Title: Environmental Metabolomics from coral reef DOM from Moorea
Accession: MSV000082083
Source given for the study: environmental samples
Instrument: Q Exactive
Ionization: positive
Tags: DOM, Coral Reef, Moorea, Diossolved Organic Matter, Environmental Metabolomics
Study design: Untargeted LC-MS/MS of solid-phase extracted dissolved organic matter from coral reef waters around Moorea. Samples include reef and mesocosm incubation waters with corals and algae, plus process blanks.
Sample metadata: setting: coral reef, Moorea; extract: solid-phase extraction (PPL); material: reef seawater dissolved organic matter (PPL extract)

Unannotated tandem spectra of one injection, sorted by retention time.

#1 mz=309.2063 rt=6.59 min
m/z 84.0811 (I 723), m/z 95.0857 (I 485), m/z 109.1014 (I 484), m/z 111.0807 (I 714), m/z 133.1014 (I 521), m/z 145.1016 (I 468), m/z 159.1173 (I 615), m/z 203.1071 (I 596), m/z 217.1227 (I 521), m/z 231.1025 (I 455), m/z 231.1384 (I 493), m/z 245.1170 (I 469), m/z 245.1542 (I 549), m/z 263.1654 (I 460), m/z 273.1488 (I 538), m/z 291.1235 (I 495), m/z 291.1594 (I 999), m/z 291.1955 (I 563)

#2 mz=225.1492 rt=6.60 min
m/z 81.0702 (I 27), m/z 93.0703 (I 27), m/z 95.0858 (I 36), m/z 105.0702 (I 53), m/z 107.0859 (I 55), m/z 109.1015 (I 99), m/z 119.0858 (I 49), m/z 121.1015 (I 999), m/z 123.0807 (I 42), m/z 137.0966 (I 26), m/z 147.0808 (I 27), m/z 149.0966 (I 95), m/z 151.0760 (I 31), m/z 161.1329 (I 127), m/z 165.0915 (I 39), m/z 179.1435 (I 88), m/z 207.1386 (I 335), m/z 225.1489 (I 166)

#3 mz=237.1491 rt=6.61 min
m/z 93.0701 (I 37), m/z 107.0858 (I 30), m/z 109.0651 (I 40), m/z 119.0858 (I 30), m/z 121.0651 (I 46), m/z 131.0858 (I 39), m/z 133.1015 (I 30), m/z 135.0807 (I 51), m/z 137.0600 (I 48), m/z 139.0756 (I 30), m/z 159.1173 (I 231), m/z 163.0758 (I 72), m/z 173.1330 (I 31), m/z 177.0915 (I 29), m/z 177.1276 (I 80), m/z 181.0863 (I 129), m/z 219.1385 (I 104), m/z 237.1490 (I 999)

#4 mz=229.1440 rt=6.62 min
m/z 81.0702 (I 67), m/z 83.0858 (I 51), m/z 85.0651 (I 26), m/z 91.0545 (I 44), m/z 93.0701 (I 31), m/z 95.0858 (I 59), m/z 103.0392 (I 49), m/z 109.1015 (I 999), m/z 111.0807 (I 45), m/z 119.0858 (I 89), m/z 137.0964 (I 62), m/z 155.1070 (I 132), m/z 173.1177 (I 304), m/z 229.1440 (I 471)

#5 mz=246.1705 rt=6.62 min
m/z 91.0545 (I 56), m/z 93.0701 (I 42), m/z 95.0858 (I 61), m/z 109.1015 (I 360), m/z 111.1171 (I 43), m/z 119.0858 (I 91), m/z 127.1122 (I 30), m/z 136.1124 (I 57), m/z 137.0965 (I 114), m/z 154.1230 (I 999), m/z 155.1072 (I 27), m/z 172.1337 (I 105), m/z 173.1175 (I 38), m/z 179.1069 (I 27), m/z 197.1176 (I 45), m/z 228.1600 (I 255), m/z 229.1440 (I 167), m/z 246.1703 (I 482)

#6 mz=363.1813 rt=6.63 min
m/z 105.0700 (I 229), m/z 119.0860 (I 264), m/z 133.1015 (I 227), m/z 145.1017 (I 226), m/z 157.1013 (I 252), m/z 171.1176 (I 271), m/z 183.1169 (I 236), m/z 225.1283 (I 228), m/z 243.1384 (I 259), m/z 257.1547 (I 239), m/z 271.1693 (I 228), m/z 281.1542 (I 273), m/z 285.1487 (I 267), m/z 299.1644 (I 586), m/z 317.1757 (I 290), m/z 327.1600 (I 345), m/z 345.1702 (I 626), m/z 363.1806 (I 999)

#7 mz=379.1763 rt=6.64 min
m/z 81.0703 (I 203), m/z 107.0859 (I 139), m/z 119.0857 (I 146), m/z 135.0807 (I 148), m/z 159.1173 (I 143), m/z 175.1103 (I 137), m/z 187.1127 (I 137), m/z 255.1387 (I 147), m/z 269.1541 (I 179), m/z 287.1643 (I 157), m/z 297.1489 (I 158), m/z 301.1441 (I 178), m/z 315.1594 (I 281), m/z 333.1700 (I 170), m/z 343.1546 (I 205), m/z 361.1651 (I 345), m/z 361.2035 (I 141), m/z 379.1745 (I 999)

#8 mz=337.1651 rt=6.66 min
m/z 107.0859 (I 439), m/z 109.0651 (I 374), m/z 119.0859 (I 444), m/z 121.1015 (I 370), m/z 133.1016 (I 423), m/z 135.0808 (I 424), m/z 145.1013 (I 523), m/z 157.1017 (I 369), m/z 159.1173 (I 430), m/z 171.1174 (I 395), m/z 231.1385 (I 510), m/z 245.1545 (I 495), m/z 259.1334 (I 564), m/z 273.1490 (I 725), m/z 291.1598 (I 613), m/z 301.1437 (I 573), m/z 319.1545 (I 999), m/z 337.1642 (I 974)

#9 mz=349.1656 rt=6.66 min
m/z 107.0859 (I 230), m/z 119.0859 (I 210), m/z 157.1018 (I 255), m/z 159.1174 (I 228), m/z 171.1174 (I 267), m/z 225.1286 (I 204), m/z 229.1230 (I 205), m/z 243.1387 (I 261), m/z 257.1544 (I 241), m/z 271.1352 (I 214), m/z 285.1491 (I 402), m/z 285.1849 (I 227), m/z 303.1597 (I 330), m/z 313.1434 (I 268), m/z 313.1807 (I 253), m/z 331.1548 (I 497), m/z 331.1918 (I 355), m/z 349.1642 (I 999)

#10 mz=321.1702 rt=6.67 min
m/z 107.0858 (I 244), m/z 133.1017 (I 205), m/z 145.1019 (I 237), m/z 157.1015 (I 259), m/z 159.1174 (I 286), m/z 161.0963 (I 211), m/z 171.1170 (I 220), m/z 173.0965 (I 257), m/z 173.1327 (I 218), m/z 187.1122 (I 218), m/z 215.1436 (I 224), m/z 243.1386 (I 241), m/z 257.1545 (I 427), m/z 261.1495 (I 269), m/z 275.1648 (I 357), m/z 285.1491 (I 357), m/z 303.1595 (I 705), m/z 321.1696 (I 999)

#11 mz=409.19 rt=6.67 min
m/z 95.0493 (I 386), m/z 95.0857 (I 420), m/z 107.0857 (I 463), m/z 109.0653 (I 391), m/z 119.0858 (I 429), m/z 145.1020 (I 490), m/z 147.0807 (I 366), m/z 171.1172 (I 426), m/z 199.1123 (I 390), m/z 243.1381 (I 397), m/z 285.1489 (I 428), m/z 299.1647 (I 379), m/z 327.1595 (I 420), m/z 331.1544 (I 421), m/z 345.1704 (I 585), m/z 373.1649 (I 450), m/z 391.1755 (I 528), m/z 409.1842 (I 999)

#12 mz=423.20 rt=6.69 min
m/z 95.0495 (I 656), m/z 95.0860 (I 718), m/z 105.0703 (I 683), m/z 107.0859 (I 787), m/z 109.0652 (I 685), m/z 109.1016 (I 708), m/z 119.0860 (I 672), m/z 121.0653 (I 641), m/z 133.1015 (I 725), m/z 135.0811 (I 718), m/z 161.0970 (I 689), m/z 171.1166 (I 747), m/z 199.1124 (I 718), m/z 341.1758 (I 681), m/z 359.1895 (I 819), m/z 387.1796 (I 874), m/z 405.1936 (I 999), m/z 423.2048 (I 938)

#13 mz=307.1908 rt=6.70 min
m/z 81.0702 (I 285), m/z 83.0495 (I 999), m/z 95.0858 (I 304), m/z 107.0858 (I 444), m/z 109.0650 (I 392), m/z 125.0965 (I 374), m/z 133.1018 (I 264), m/z 145.1015 (I 467), m/z 151.0759 (I 491), m/z 151.1122 (I 921), m/z 187.1123 (I 406), m/z 189.1279 (I 253), m/z 243.1385 (I 290), m/z 261.1491 (I 359), m/z 271.1699 (I 277), m/z 289.1440 (I 333), m/z 289.1803 (I 418), m/z 307.1900 (I 468)

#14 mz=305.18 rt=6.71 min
m/z 107.0857 (I 439), m/z 119.0858 (I 406), m/z 133.1016 (I 459), m/z 145.1017 (I 464), m/z 157.1016 (I 625), m/z 159.1172 (I 695), m/z 171.1173 (I 464), m/z 185.1329 (I 426), m/z 199.1124 (I 420), m/z 203.1068 (I 410), m/z 227.1441 (I 447), m/z 241.1594 (I 424), m/z 245.1534 (I 539), m/z 259.1333 (I 447), m/z 259.1699 (I 472), m/z 269.1543 (I 462), m/z 287.1292 (I 474), m/z 287.1648 (I 999)

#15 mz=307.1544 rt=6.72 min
m/z 83.0494 (I 312), m/z 105.0700 (I 258), m/z 107.0858 (I 321), m/z 119.0858 (I 286), m/z 145.1014 (I 360), m/z 151.0758 (I 516), m/z 151.1119 (I 303), m/z 159.1171 (I 312), m/z 171.1173 (I 253), m/z 173.1333 (I 258), m/z 187.1123 (I 395), m/z 189.1279 (I 256), m/z 243.1383 (I 284), m/z 261.1490 (I 321), m/z 271.1702 (I 314), m/z 289.1449 (I 353), m/z 289.1803 (I 457), m/z 307.1537 (I 999)

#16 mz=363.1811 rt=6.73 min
m/z 119.0859 (I 148), m/z 133.1014 (I 129), m/z 145.1016 (I 125), m/z 157.1016 (I 145), m/z 159.0809 (I 125), m/z 159.1167 (I 122), m/z 171.1174 (I 152), m/z 197.1333 (I 125), m/z 257.1539 (I 169), m/z 271.1696 (I 178), m/z 281.1537 (I 142), m/z 285.1491 (I 264), m/z 299.1648 (I 254), m/z 303.1597 (I 219), m/z 317.1760 (I 218), m/z 327.1596 (I 262), m/z 345.1707 (I 636), m/z 363.1802 (I 999)

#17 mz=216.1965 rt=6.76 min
m/z 81.0702 (I 301), m/z 83.0859 (I 508), m/z 93.0702 (I 151), m/z 95.0858 (I 219), m/z 97.0651 (I 185), m/z 97.1015 (I 388), m/z 107.0858 (I 323), m/z 109.1015 (I 103), m/z 111.0807 (I 164), m/z 121.1015 (I 269), m/z 123.1171 (I 92), m/z 125.0964 (I 162), m/z 135.1171 (I 107), m/z 139.1120 (I 76), m/z 163.1486 (I 999), m/z 181.1591 (I 483), m/z 198.1857 (I 236), m/z 216.1965 (I 88)

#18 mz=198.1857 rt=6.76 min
m/z 81.0704 (I 348), m/z 83.0859 (I 891), m/z 86.0603 (I 187), m/z 93.0701 (I 272), m/z 95.0857 (I 233), m/z 97.0650 (I 261), m/z 97.1016 (I 429), m/z 100.0760 (I 296), m/z 107.0857 (I 330), m/z 111.0807 (I 219), m/z 114.0917 (I 208), m/z 121.1014 (I 332), m/z 128.1074 (I 154), m/z 135.1171 (I 197), m/z 163.1485 (I 999), m/z 180.0484 (I 255), m/z 181.1591 (I 574), m/z 198.1857 (I 967)

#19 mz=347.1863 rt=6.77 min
m/z 105.0701 (I 212), m/z 111.0442 (I 301), m/z 119.0857 (I 219), m/z 133.1017 (I 243), m/z 135.0806 (I 232), m/z 145.1015 (I 344), m/z 157.1011 (I 243), m/z 171.1172 (I 242), m/z 199.1120 (I 216), m/z 227.1061 (I 232), m/z 269.1537 (I 223), m/z 283.1342 (I 218), m/z 283.1698 (I 519), m/z 301.1808 (I 283), m/z 311.1648 (I 687), m/z 329.1388 (I 255), m/z 329.1758 (I 934), m/z 347.1865 (I 999)

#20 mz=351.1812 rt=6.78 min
m/z 105.0701 (I 330), m/z 107.0857 (I 351), m/z 109.0650 (I 363), m/z 119.0857 (I 334), m/z 121.1015 (I 400), m/z 133.1015 (I 352), m/z 135.0808 (I 355), m/z 157.1012 (I 390), m/z 159.1169 (I 334), m/z 171.1173 (I 392), m/z 245.1546 (I 357), m/z 269.1542 (I 424), m/z 273.1492 (I 360), m/z 287.1647 (I 572), m/z 305.1752 (I 388), m/z 315.1595 (I 504), m/z 333.1703 (I 746), m/z 351.1799 (I 999)

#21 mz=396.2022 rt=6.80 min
m/z 227.1439 (I 151), m/z 255.1393 (I 163), m/z 269.1542 (I 195), m/z 273.1489 (I 187), m/z 283.1333 (I 195), m/z 287.1648 (I 158), m/z 297.1489 (I 226), m/z 301.1437 (I 296), m/z 315.1591 (I 442), m/z 319.1549 (I 556), m/z 329.1394 (I 186), m/z 333.1707 (I 339), m/z 343.1545 (I 422), m/z 343.1923 (I 154), m/z 347.1501 (I 248), m/z 361.1654 (I 999), m/z 364.1787 (I 157), m/z 379.1768 (I 831)

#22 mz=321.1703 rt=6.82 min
m/z 107.0858 (I 256), m/z 119.0857 (I 215), m/z 133.1015 (I 232), m/z 145.1017 (I 230), m/z 159.1171 (I 290), m/z 161.0966 (I 211), m/z 173.0968 (I 275), m/z 173.1331 (I 210), m/z 175.1122 (I 210), m/z 215.1442 (I 206), m/z 229.1226 (I 230), m/z 243.1387 (I 320), m/z 257.1545 (I 345), m/z 261.1494 (I 258), m/z 275.1649 (I 334), m/z 285.1491 (I 353), m/z 303.1596 (I 575), m/z 321.1700 (I 999)

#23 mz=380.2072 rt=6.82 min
m/z 171.1169 (I 108), m/z 215.1439 (I 120), m/z 257.1545 (I 172), m/z 271.1695 (I 125), m/z 281.1538 (I 130), m/z 285.1490 (I 197), m/z 299.1645 (I 301), m/z 301.1436 (I 151), m/z 303.1595 (I 160), m/z 317.1756 (I 281), m/z 319.1548 (I 117), m/z 327.1595 (I 376), m/z 327.1963 (I 111), m/z 345.1339 (I 115), m/z 345.1708 (I 930), m/z 363.1432 (I 176), m/z 363.1819 (I 999), m/z 380.2114 (I 376)

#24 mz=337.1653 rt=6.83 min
m/z 95.0856 (I 472), m/z 107.0856 (I 440), m/z 133.1015 (I 383), m/z 145.1015 (I 405), m/z 157.1020 (I 460), m/z 159.1174 (I 382), m/z 171.1173 (I 418), m/z 213.1280 (I 393), m/z 231.1382 (I 481), m/z 245.1538 (I 551), m/z 259.1331 (I 448), m/z 273.1490 (I 651), m/z 291.1591 (I 483), m/z 301.1440 (I 458), m/z 301.1796 (I 388), m/z 319.1545 (I 811), m/z 319.1914 (I 417), m/z 337.1638 (I 999)

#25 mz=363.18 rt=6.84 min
m/z 107.0858 (I 181), m/z 109.0650 (I 168), m/z 119.0857 (I 169), m/z 145.1016 (I 170), m/z 157.1016 (I 177), m/z 159.1175 (I 179), m/z 171.1171 (I 177), m/z 225.1285 (I 174), m/z 239.1437 (I 166), m/z 257.1546 (I 198), m/z 271.1700 (I 214), m/z 285.1492 (I 241), m/z 299.1645 (I 335), m/z 303.1594 (I 219), m/z 317.1754 (I 303), m/z 327.1596 (I 302), m/z 345.1705 (I 545), m/z 363.1800 (I 999)

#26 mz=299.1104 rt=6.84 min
m/z 93.0701 (I 83), m/z 95.0857 (I 108), m/z 105.0702 (I 84), m/z 107.0858 (I 91), m/z 109.0647 (I 86), m/z 119.0858 (I 103), m/z 121.1012 (I 73), m/z 133.1013 (I 117), m/z 159.1169 (I 74), m/z 161.0964 (I 111), m/z 175.1121 (I 83), m/z 179.1064 (I 73), m/z 189.0912 (I 96), m/z 193.1216 (I 82), m/z 203.1079 (I 91), m/z 207.1012 (I 72), m/z 221.1157 (I 91), m/z 299.1095 (I 999)

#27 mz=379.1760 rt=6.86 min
m/z 93.0702 (I 234), m/z 107.0857 (I 230), m/z 119.0857 (I 237), m/z 121.1016 (I 247), m/z 145.1015 (I 282), m/z 157.1019 (I 259), m/z 161.0964 (I 223), m/z 185.1325 (I 205), m/z 213.1280 (I 226), m/z 269.1541 (I 283), m/z 297.1496 (I 255), m/z 301.1442 (I 232), m/z 315.1595 (I 429), m/z 333.1697 (I 265), m/z 343.1553 (I 232), m/z 343.1891 (I 219), m/z 361.1651 (I 489), m/z 379.1741 (I 999)

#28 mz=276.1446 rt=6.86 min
m/z 87.0443 (I 218), m/z 155.0707 (I 999), m/z 173.0813 (I 205), m/z 241.1075 (I 95), m/z 259.1181 (I 472), m/z 276.1442 (I 116)

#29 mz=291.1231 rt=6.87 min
m/z 121.0287 (I 999), m/z 121.0650 (I 102), m/z 123.0444 (I 189), m/z 135.0807 (I 251), m/z 171.0808 (I 107), m/z 185.0967 (I 90), m/z 189.0913 (I 133), m/z 197.0816 (I 87), m/z 203.1074 (I 81), m/z 205.0980 (I 261), m/z 213.0915 (I 179), m/z 217.0866 (I 264), m/z 231.1020 (I 205), m/z 245.1174 (I 274), m/z 245.1532 (I 74), m/z 259.0963 (I 168), m/z 273.1491 (I 92), m/z 291.1243 (I 133)

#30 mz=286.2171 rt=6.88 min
m/z 81.0702 (I 33), m/z 93.0575 (I 45), m/z 93.0701 (I 49), m/z 94.0654 (I 45), m/z 95.0857 (I 34), m/z 106.0654 (I 62), m/z 107.0858 (I 35), m/z 119.0858 (I 45), m/z 120.0811 (I 49), m/z 133.1014 (I 54), m/z 134.0968 (I 34), m/z 146.0967 (I 51), m/z 154.1231 (I 58), m/z 175.1487 (I 97), m/z 186.1280 (I 34), m/z 242.1909 (I 107), m/z 268.2064 (I 219), m/z 286.2169 (I 999)
